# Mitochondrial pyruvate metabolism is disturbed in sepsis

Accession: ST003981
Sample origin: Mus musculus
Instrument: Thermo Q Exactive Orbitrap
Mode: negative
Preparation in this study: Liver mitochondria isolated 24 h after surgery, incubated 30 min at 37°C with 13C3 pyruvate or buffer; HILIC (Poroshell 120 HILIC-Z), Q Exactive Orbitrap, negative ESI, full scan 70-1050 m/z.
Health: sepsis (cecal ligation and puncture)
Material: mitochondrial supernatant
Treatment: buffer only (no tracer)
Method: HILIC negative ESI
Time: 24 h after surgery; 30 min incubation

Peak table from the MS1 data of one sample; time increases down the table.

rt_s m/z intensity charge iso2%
1723 461.301 3.6e5 - -
1724 429.332 4.5e5 - -
1725 430.299 4.0e5 - -
1725 536.406 3.4e5 - -
1725 415.316 1.1e6 1 -
1725 313.248 3.8e5 - -
1726 408.274 5.3e5 - -
1726 212.079 3.1e5 - -
1726 98.061 3.1e5 - -
1727 352.247 3.1e6 1 -
1727 333.253 3.9e5 - -
1727 323.268 3.2e5 - -
1727 419.254 6.4e5 - -
1727 457.327 5.2e5 - -
1728 339.263 3.8e5 - -
1728 358.277 3.0e5 - -
1729 436.317 1.4e6 1 -
1729 370.258 1.3e6 1 -
1729 444.307 1.1e6 - -
1729 213.074 4.4e5 - -
1730 262.180 1.2e6 - -
1730 197.154 1.1e6 - -
1730 254.248 5.7e5 - -
1730 310.237 3.8e5 - -
1731 399.285 2.7e6 1 -
1731 361.211 5.4e5 - -
1731 212.080 3.1e5 - -
1732 357.274 1.4e6 - -
1732 384.285 6.1e5 - -
1732 247.169 6.0e5 - -
1732 393.347 7.0e6 - -
1732 429.324 1.2e6 - -
1732 470.396 3.6e5 - -
1733 397.277 3.4e5 - -
1733 181.123 3.2e5 - -
1733 383.326 2.9e5 - -
1734 453.369 9.5e6 1 -
1734 394.350 1.9e6 - -
1734 431.321 3.5e5 - -
1734 427.353 3.4e5 - -
1735 297.151 1.0e7 1 5
1736 295.226 1.1e6 - -
1736 455.375 3.8e5 - -
1736 108.996 1.7e6 - -
1736 352.211 3.6e5 - -
1737 480.343 4.4e5 - -
1737 206.155 4.4e5 - -
1737 364.247 4.0e5 - -
1737 424.269 2.9e5 - -
1738 332.221 7.9e5 - -
1738 497.322 4.8e5 - -
1738 400.305 4.8e5 - -
1738 381.238 3.5e5 - -
1738 241.155 3.3e5 - -
1739 336.300 3.4e5 - -
1740 271.227 2.3e6 1 -
1740 459.286 3.2e5 - -
1740 277.180 3.2e5 - -
1741 392.242 8.9e5 - -
1741 466.364 5.6e5 - -
1741 213.168 3.0e5 - -
1742 437.337 1.4e6 1 -
1742 336.253 1.2e6 - -
1742 311.269 1.0e6 - -
1742 417.274 4.1e5 - -
1744 475.317 6.3e5 - -
1744 310.176 5.3e6 - -
1744 221.154 1.4e6 - -
1744 186.150 3.4e5 - -
1744 200.173 3.2e5 - -
1744 325.248 3.1e5 - -
1745 347.232 5.3e5 - -
1745 477.296 3.7e5 - -
1746 433.306 2.1e6 1 -
1746 465.333 1.8e6 1 -
1746 441.296 1.7e6 1 -
1747 346.258 9.9e5 - -
1747 343.294 5.0e5 - -
1747 531.344 3.6e5 - -
1747 293.211 3.2e5 - -
1747 407.254 3.1e5 - -
1747 199.170 2.2e6 - -
1747 436.289 3.1e5 - -
1748 412.288 2.9e5 - -
1748 401.256 1.2e6 - -
1748 478.336 3.5e5 - -
1749 212.080 3.1e5 - -
1749 425.300 8.8e6 - -
1749 258.206 5.4e5 - -
1749 458.322 3.5e5 - -
1749 309.165 3.0e5 - -
1750 340.247 9.5e5 1 -
1751 234.113 9.6e5 - -
1751 434.301 2.9e5 - -
1751 426.304 2.2e6 - -
1751 279.162 5.3e5 - -
1752 219.050 2.9e5 - -
1752 403.253 3.5e5 - -
1753 268.227 1.9e6 - -
1753 493.327 5.2e5 - -
1753 284.222 5.0e6 1 -
1753 278.222 8.4e5 - -
1753 313.237 4.8e5 - -
1753 421.342 3.9e5 - -
1753 331.230 3.1e5 - -
1754 212.080 3.1e5 - -
1755 328.247 6.2e6 1 -
1755 367.295 6.1e5 - -
1755 433.342 3.7e5 - -
1755 156.066 2.9e5 - -
1756 330.227 1.7e6 - -
1756 488.349 6.8e5 1 -
1756 413.264 3.0e5 - -
1756 371.290 7.7e6 1 -
1756 325.284 4.7e5 - -
1756 500.370 3.0e5 - -
1757 427.280 3.2e6 1 -
1757 385.305 1.2e6 1 -
1757 102.056 3.8e5 - -
1757 334.237 1.9e6 1 -
1757 403.235 4.9e5 - -
1758 252.160 2.1e6 1 -
1758 110.976 9.1e5 - -
1759 309.253 5.0e5 - -
1759 180.176 3.5e5 - -
1759 407.267 3.2e5 - -
1759 313.163 8.6e5 - -
1759 447.322 6.8e5 - -
1759 400.288 4.4e5 - -
1760 365.279 2.2e6 - -
1760 412.269 1.4e6 1 -
1760 494.395 4.2e5 - -
1760 347.268 4.1e5 - -
1760 212.080 3.3e5 - -
1760 450.304 3.0e5 - -
1761 500.369 3.1e5 - -
1762 393.310 4.0e5 - -
1763 366.282 5.2e5 - -
1763 355.205 4.1e5 - -
1763 470.359 3.7e5 - -
1763 236.128 3.4e5 - -
1763 392.242 3.0e5 - -
1763 423.285 1.1e6 - -
1763 183.139 4.8e5 - -
1764 436.390 3.9e5 - -
1764 386.289 4.8e6 1 -
1764 494.359 3.9e5 - -
1764 333.253 3.2e5 - -
1765 441.332 6.6e5 - -
1766 256.191 3.1e5 - -
1767 405.251 3.6e5 - -
1767 369.274 4.3e6 1 -
1767 341.315 3.6e5 - -
1768 469.328 6.6e5 - -
1768 491.348 6.0e5 - -
1768 348.252 3.4e5 - -
1768 199.170 3.0e6 1 -
1769 384.285 3.2e5 - -
1770 250.144 5.4e6 1 -
1770 270.206 1.4e6 1 -
1770 297.242 1.2e6 - -
1770 414.332 5.6e5 - -
1770 358.277 7.9e5 - -
1771 536.406 6.3e5 1 -
1771 367.242 4.0e5 - -
1771 213.074 3.9e5 - -
1771 420.322 2.9e5 - -
1771 441.251 1.0e7 1 4
1771 354.310 5.0e5 - -
1771 281.105 4.3e5 - -
1771 156.139 4.0e5 - -
1771 257.211 3.7e5 - -
1772 341.126 1.8e6 - -
1772 211.153 1.1e6 - -
1772 297.253 3.8e5 - -
1772 509.359 2.9e5 - -
1772 357.274 4.1e6 - -
1773 338.287 3.7e5 - -
1773 410.290 3.2e5 - -
1774 377.315 4.5e5 - -
1774 507.344 3.3e5 - -
1774 451.353 7.2e5 - -
1775 449.301 2.1e6 1 -
1775 337.284 1.7e6 - -
1775 380.326 5.7e5 - -
1775 296.204 3.7e5 - -
1775 485.278 6.1e6 1 5
1775 213.185 1.0e6 - -
1775 401.337 8.1e5 - -
1775 359.253 7.0e5 - -
1775 387.285 3.5e5 - -
1775 98.061 3.0e5 - -
1776 366.263 7.3e5 - -
1776 213.074 3.6e5 - -
1776 398.309 3.2e5 - -
1776 214.081 3.0e5 - -
1776 311.232 2.9e5 - -
1776 479.385 7.3e5 - -
1778 529.305 3.0e6 1 -
1778 212.070 4.1e5 - -
